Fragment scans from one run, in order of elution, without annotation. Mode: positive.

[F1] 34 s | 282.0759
#m/z,height
182.0618,331
183.0636,90
210.0556,493
210.0931,294
211.0575,41
211.0962,87
238.0868,1000
239.0886,102
282.0771,240

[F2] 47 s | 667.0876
#m/z,height
540.0084,132
558.0240,41
622.0294,1000
623.0341,228

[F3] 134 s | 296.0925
#m/z,height
200.0728,76
208.0394,74
228.1014,33
236.0721,445
237.0736,60
240.0716,46
268.0612,204
268.0970,39
296.0934,1000

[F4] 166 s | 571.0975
#m/z,height
146.0701,12
208.0160,23
226.0264,15
279.0929,18
293.0154,180
294.0174,17
295.0119,13
301.0736,1000
302.0777,142
303.0671,54

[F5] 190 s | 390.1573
#m/z,height
214.0875,1000
215.0911,120
226.0907,166
229.1097,92
252.0670,404
253.0687,107
284.0935,116
298.1080,44
358.1347,78
390.1543,84

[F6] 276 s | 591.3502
#m/z,height
105.0702,12
117.0720,21
191.0863,30
218.1083,10
233.1328,165
234.1392,39
278.1911,1000
279.1953,232
280.1985,24

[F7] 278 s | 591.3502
#m/z,height
84.0818,15
105.0686,20
117.0694,26
191.0884,24
233.1337,160
234.1329,23
278.1917,1000
279.1933,222

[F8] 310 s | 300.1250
#m/z,height
184.1131,62
212.1092,125
213.1119,24
268.0977,1000
269.1013,164
270.1044,21
286.1089,42

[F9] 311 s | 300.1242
#m/z,height
184.1132,60
212.1077,132
213.1111,21
268.0977,1000
269.1012,162
270.1015,20
286.1077,34

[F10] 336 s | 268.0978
#m/z,height
156.0819,17
168.0808,13
184.1131,668
185.1160,97
186.1192,7
196.1133,32
212.1080,542
213.1111,80
240.1027,24
268.0977,1000

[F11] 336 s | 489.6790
#m/z,height
268.0981,447
305.0827,102
314.0874,292
319.0980,264
328.1027,528
333.1132,639
334.1115,81
342.1180,1000
343.1209,123
388.1088,82

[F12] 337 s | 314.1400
#m/z,height
184.1132,42
212.1082,108
213.1118,18
268.0981,1000
269.1014,175
270.1033,18
286.1085,30

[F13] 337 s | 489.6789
#m/z,height
268.0983,491
269.1009,85
305.0830,118
314.0878,296
319.0989,247
328.1030,578
333.1140,615
334.1092,78
342.1183,1000
343.1216,114

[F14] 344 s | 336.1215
#m/z,height
334.1094,116
336.1219,1000

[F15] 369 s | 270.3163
#m/z,height
85.1018,25
184.2063,23
186.2235,279
187.2271,28
270.3170,1000

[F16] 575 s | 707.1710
#m/z,height
223.0667,53
224.0738,41
281.0547,60
299.0637,54
355.0708,69
356.0791,52
357.0697,128
358.0687,43
431.0870,57
707.1703,1000

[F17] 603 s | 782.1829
#m/z,height
285.0107,123
297.0878,145
299.0617,181
300.0643,132
355.0698,172
356.0730,125
357.0664,403
361.0224,123
432.0858,119
782.1918,1000

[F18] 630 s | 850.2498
#m/z,height
223.0648,202
281.0524,165
299.0635,288
341.0190,143
355.0712,1000
356.0723,353
357.0685,197
359.0301,281
371.1030,337
429.0901,216

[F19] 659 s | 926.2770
#m/z,height
223.0641,202
281.0528,153
299.0641,258
355.0710,1000
356.0732,415
357.0681,201
359.0270,216
371.1030,465
372.1024,149
429.0895,257

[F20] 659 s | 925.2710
#m/z,height
223.0654,160
299.0636,299
341.0194,177
355.0712,1000
356.0709,299
357.0697,208
359.0290,257
371.1018,294
429.0887,239
445.1225,185

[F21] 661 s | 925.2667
#m/z,height
223.0657,169
281.0513,140
299.0618,208
341.0201,170
355.0707,1000
356.0719,307
359.0318,338
371.1005,323
372.1010,152
429.0892,178

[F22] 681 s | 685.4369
#m/z,height
80.9488,33
685.4370,1000

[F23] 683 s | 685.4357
#m/z,height
559.5163,8
685.4357,1000

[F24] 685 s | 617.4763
#m/z,height
393.9567,21
455.9730,23
475.9927,33
477.9819,27
540.0101,74
558.0254,30
559.5171,1000
560.5203,410
561.5271,101
615.5746,26

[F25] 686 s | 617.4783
#m/z,height
125.9964,22
477.9812,40
540.0049,84
558.0228,36
559.5178,1000
560.5209,390
561.5275,81
615.5793,40

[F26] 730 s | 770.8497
#m/z,height
90.9744,25
158.9653,175
226.9164,19
226.9530,1000
227.9576,30
228.9564,15
294.9384,67
362.9263,201
430.9147,98
498.8996,47

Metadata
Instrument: maXis
Method: C18 UHPLC maXis positive
Run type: standard
Material: standard mix
Project: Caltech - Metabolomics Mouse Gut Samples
